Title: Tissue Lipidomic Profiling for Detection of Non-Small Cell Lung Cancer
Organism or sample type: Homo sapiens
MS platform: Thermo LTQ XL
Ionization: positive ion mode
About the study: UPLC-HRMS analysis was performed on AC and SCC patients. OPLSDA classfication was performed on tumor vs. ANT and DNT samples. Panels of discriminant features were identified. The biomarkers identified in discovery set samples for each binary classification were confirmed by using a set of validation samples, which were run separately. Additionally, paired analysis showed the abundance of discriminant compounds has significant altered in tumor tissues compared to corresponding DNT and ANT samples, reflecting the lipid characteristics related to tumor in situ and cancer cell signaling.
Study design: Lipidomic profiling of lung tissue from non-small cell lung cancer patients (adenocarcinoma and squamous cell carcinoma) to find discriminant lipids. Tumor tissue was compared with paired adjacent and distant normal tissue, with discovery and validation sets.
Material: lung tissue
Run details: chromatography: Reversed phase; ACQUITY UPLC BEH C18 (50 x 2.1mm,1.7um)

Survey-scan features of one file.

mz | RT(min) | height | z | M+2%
258.2426 | 0.91 | 1.9e6 | - | -
346.2714 | 0.91 | 1.9e6 | - | -
462.4150 | 0.91 | 1.2e6 | - | -
245.2262 | 0.91 | 1.1e6 | - | -
516.3059 | 0.91 | 1.1e6 | - | -
387.2892 | 0.91 | 1.0e6 | - | -
1080.7951 | 0.91 | 8.1e5 | - | -
274.1396 | 0.91 | 6.4e5 | - | -
252.2683 | 0.93 | 6.9e6 | 1 | -
528.3087 | 0.93 | 5.1e6 | 1 | -
482.3236 | 0.93 | 4.4e6 | 1 | -
502.3733 | 0.93 | 4.1e6 | - | -
436.3893 | 0.93 | 3.7e6 | 1 | -
151.0351 | 0.93 | 3.6e6 | - | -
396.3445 | 0.93 | 3.6e6 | 1 | -
264.2682 | 0.93 | 2.9e6 | - | -
498.2824 | 0.93 | 2.2e6 | - | -
607.4570 | 0.93 | 2.1e6 | 2 | -
479.2608 | 0.93 | 2.1e6 | - | -
686.4621 | 0.93 | 1.8e6 | - | -
332.2615 | 0.93 | 1.7e6 | - | -
340.3207 | 0.93 | 1.7e6 | - | -
523.3031 | 0.93 | 1.6e6 | - | -
265.2523 | 0.93 | 1.6e6 | - | -
375.2752 | 0.93 | 1.6e6 | - | -
607.5577 | 0.93 | 1.5e6 | - | -
422.3596 | 0.93 | 1.5e6 | - | -
623.5708 | 0.93 | 1.4e6 | - | -
368.2642 | 0.93 | 1.3e6 | - | -
466.3863 | 0.93 | 1.1e6 | - | -
383.3629 | 0.93 | 1.0e6 | - | -
358.2773 | 0.93 | 1.0e6 | - | -
463.3437 | 0.93 | 8.9e5 | - | -
314.2767 | 0.93 | 8.8e5 | - | -
527.4013 | 0.93 | 8.4e5 | - | -
215.0350 | 0.93 | 7.2e5 | - | -
546.3556 | 0.96 | 6.8e6 | 1 | -
444.4040 | 0.96 | 5.1e6 | - | -
458.3469 | 0.96 | 3.7e6 | - | -
599.3185 | 0.96 | 2.8e6 | - | -
170.0661 | 0.96 | 2.5e6 | - | -
581.3082 | 0.96 | 2.2e6 | - | -
683.6285 | 0.96 | 1.7e6 | 1 | -
832.6343 | 0.96 | 1.2e6 | - | -
776.5709 | 0.96 | 1.1e6 | - | -
479.2770 | 0.96 | 1.0e6 | - | -
566.4410 | 0.96 | 9.3e5 | - | -
300.4329 | 0.96 | 8.4e5 | - | -
282.4088 | 0.96 | 7.8e5 | - | -
247.2417 | 0.96 | 7.4e5 | - | -
356.3281 | 0.96 | 6.5e5 | - | -
394.3420 | 0.96 | 5.5e5 | - | -
511.3027 | 1.00 | 5.8e6 | 1 | -
476.3731 | 1.00 | 5.0e6 | 1 | -
467.2760 | 1.00 | 3.0e6 | - | -
304.3116 | 1.00 | 2.7e6 | - | -
644.4935 | 1.00 | 2.5e6 | 1 | -
302.2146 | 1.00 | 2.2e6 | - | -
504.3085 | 1.00 | 1.6e6 | - | -
569.2294 | 1.00 | 1.4e6 | - | -
100.0841 | 1.00 | 1.0e6 | - | -
556.4227 | 1.00 | 8.0e5 | - | -
548.3000 | 1.03 | 6.8e6 | 1 | -
502.3155 | 1.03 | 5.6e6 | - | -
784.5704 | 1.03 | 4.7e6 | - | -
523.2449 | 1.03 | 4.0e6 | - | -
493.2920 | 1.03 | 4.0e6 | 1 | -
600.4671 | 1.03 | 3.8e6 | 1 | -
507.2706 | 1.03 | 2.9e6 | - | -
830.5551 | 1.03 | 2.6e6 | 1 | -
346.9796 | 1.03 | 2.2e6 | - | -
636.4782 | 1.03 | 1.9e6 | - | -
297.0821 | 1.03 | 1.8e6 | - | -
576.3311 | 1.03 | 1.8e6 | - | -
480.1565 | 1.03 | 1.7e6 | - | -
503.3762 | 1.03 | 1.5e6 | - | -
475.2815 | 1.03 | 1.3e6 | - | -
401.2909 | 1.03 | 1.1e6 | - | -
326.2858 | 1.03 | 8.9e5 | - | -
501.0854 | 1.03 | 8.8e5 | - | -
512.4150 | 1.06 | 5.4e6 | 1 | -
556.4412 | 1.06 | 5.1e6 | 1 | -
313.2733 | 1.06 | 3.6e6 | - | -
463.1300 | 1.06 | 3.6e6 | 1 | -
572.3711 | 1.06 | 3.4e6 | 1 | -
435.3330 | 1.06 | 2.5e6 | - | -
496.0403 | 1.06 | 2.0e6 | - | -
344.3155 | 1.06 | 1.8e6 | 1 | -
371.1007 | 1.06 | 1.8e6 | - | -
491.2918 | 1.06 | 1.7e6 | - | -
462.2970 | 1.06 | 1.6e6 | - | -
223.0634 | 1.06 | 1.6e6 | - | -
479.3304 | 1.06 | 1.6e6 | - | -
228.2320 | 1.06 | 1.5e6 | - | -
653.6182 | 1.06 | 1.5e6 | - | -
296.2944 | 1.06 | 1.4e6 | - | -
625.5869 | 1.06 | 1.4e6 | - | -
445.1193 | 1.06 | 1.4e6 | - | -
242.2839 | 1.06 | 1.2e6 | - | -
533.3440 | 1.06 | 1.1e6 | - | -
554.3921 | 1.06 | 1.1e6 | - | -
256.2996 | 1.06 | 5.7e5 | - | -
344.3522 | 1.06 | 5.5e5 | - | -
378.3473 | 1.08 | 3.8e6 | 1 | -
124.0829 | 1.08 | 3.2e6 | - | -
1017.6863 | 1.08 | 2.6e6 | 1 | -
312.3256 | 1.08 | 2.5e6 | - | -
336.3257 | 1.08 | 2.2e6 | - | -
478.3286 | 1.08 | 2.2e6 | - | -
314.3050 | 1.08 | 2.2e6 | - | -
524.3343 | 1.08 | 1.9e6 | - | -
564.3147 | 1.08 | 1.6e6 | - | -
1013.6504 | 1.08 | 1.5e6 | - | -
651.6026 | 1.08 | 1.3e6 | - | -
507.3252 | 1.08 | 1.3e6 | - | -
702.5345 | 1.08 | 9.2e5 | - | -
890.6757 | 1.08 | 8.9e5 | - | -
585.4441 | 1.08 | 8.8e5 | 2 | -
399.3577 | 1.08 | 8.7e5 | - | -
976.6414 | 1.08 | 6.8e5 | - | -
468.3889 | 1.10 | 5.3e6 | 1 | -
326.3050 | 1.10 | 3.6e6 | 1 | -
526.4100 | 1.10 | 2.3e6 | - | -
560.3099 | 1.10 | 2.1e6 | 1 | -
594.3762 | 1.10 | 1.6e6 | - | -
272.2945 | 1.10 | 1.4e6 | - | -
410.2663 | 1.10 | 1.3e6 | - | -
637.3042 | 1.10 | 1.2e6 | - | -
392.2922 | 1.10 | 1.0e6 | - | -
559.3228 | 1.10 | 9.3e5 | - | -
390.2766 | 1.10 | 8.1e5 | - | -
124.3338 | 1.10 | 7.7e5 | - | -
124.9998 | 1.10 | 7.7e5 | - | -
860.4363 | 1.10 | 6.5e5 | - | -
261.2211 | 1.10 | 5.8e5 | - | -
674.4617 | 1.12 | 6.7e6 | 1 | 11
496.3698 | 1.12 | 5.1e6 | - | -
424.3626 | 1.12 | 4.4e6 | 1 | -
949.6240 | 1.12 | 3.1e6 | 1 | -
496.3993 | 1.12 | 2.8e6 | 1 | -
476.2741 | 1.12 | 2.8e6 | - | -
436.2819 | 1.12 | 2.6e6 | 1 | -
461.3483 | 1.12 | 2.6e6 | - | -
654.3312 | 1.12 | 2.1e6 | - | -
614.4843 | 1.12 | 1.8e6 | 1 | -
670.4505 | 1.12 | 1.7e6 | 1 | -
665.4988 | 1.12 | 1.6e6 | 2 | -
496.6483 | 1.12 | 1.6e6 | - | -
695.3913 | 1.12 | 1.4e6 | - | -
393.2396 | 1.12 | 1.0e6 | - | -
396.3581 | 1.12 | 9.7e5 | - | -
279.2509 | 1.12 | 9.5e5 | - | -
948.7154 | 1.12 | 7.9e5 | - | -
502.3888 | 1.12 | 6.0e5 | - | -
236.1491 | 1.12 | 5.2e5 | - | -
254.2475 | 1.15 | 5.3e6 | 1 | -
316.2302 | 1.15 | 5.2e6 | 1 | -
380.3365 | 1.15 | 3.1e6 | - | -
618.4835 | 1.15 | 2.7e6 | 1 | -
526.4309 | 1.15 | 2.4e6 | 1 | -
374.3024 | 1.15 | 2.2e6 | - | -
570.4568 | 1.15 | 2.2e6 | 1 | -
363.3102 | 1.15 | 2.0e6 | - | -
975.6373 | 1.15 | 1.7e6 | - | -
538.3501 | 1.15 | 1.2e6 | - | -
468.3252 | 1.15 | 1.2e6 | - | -
694.5193 | 1.15 | 1.2e6 | 2 | -
622.4064 | 1.15 | 1.1e6 | - | -
429.4052 | 1.15 | 9.8e5 | - | -
698.4855 | 1.15 | 8.8e5 | - | -
614.9664 | 1.15 | 8.8e5 | - | -
620.3910 | 1.15 | 8.0e5 | - | -
122.0714 | 1.15 | 7.9e5 | - | -
313.3293 | 1.15 | 7.0e5 | - | -
666.4316 | 1.15 | 6.1e5 | - | -
512.3975 | 1.15 | 5.5e5 | - | -
370.3310 | 1.15 | 4.6e5 | - | -
478.3888 | 1.19 | 5.8e6 | 1 | -
548.3707 | 1.19 | 5.6e6 | 1 | -
438.4049 | 1.19 | 3.8e6 | 1 | -
309.3260 | 1.19 | 2.6e6 | 1 | -
319.2840 | 1.19 | 2.5e6 | - | -
336.3103 | 1.19 | 1.6e6 | - | -
268.2995 | 1.19 | 9.3e5 | - | -
429.3184 | 1.19 | 5.2e5 | - | -
205.0857 | 1.19 | 5.0e5 | - | -
446.4199 | 1.22 | 3.0e6 | 1 | -
482.4052 | 1.22 | 2.2e6 | - | -
508.3031 | 1.22 | 2.0e6 | 1 | -
438.3785 | 1.22 | 1.9e6 | - | -
242.2476 | 1.22 | 8.8e5 | - | -
643.4852 | 1.22 | 8.6e5 | - | -
487.3608 | 1.22 | 6.4e5 | - | -
660.4226 | 1.22 | 4.6e5 | - | -
312.3621 | 1.26 | 7.0e6 | 1 | -
506.3604 | 1.26 | 3.6e6 | 1 | -
330.2999 | 1.26 | 1.8e6 | 1 | -
623.3166 | 1.26 | 1.7e6 | 1 | -
275.2579 | 1.26 | 1.3e6 | - | -
411.2863 | 1.26 | 1.1e6 | - | -
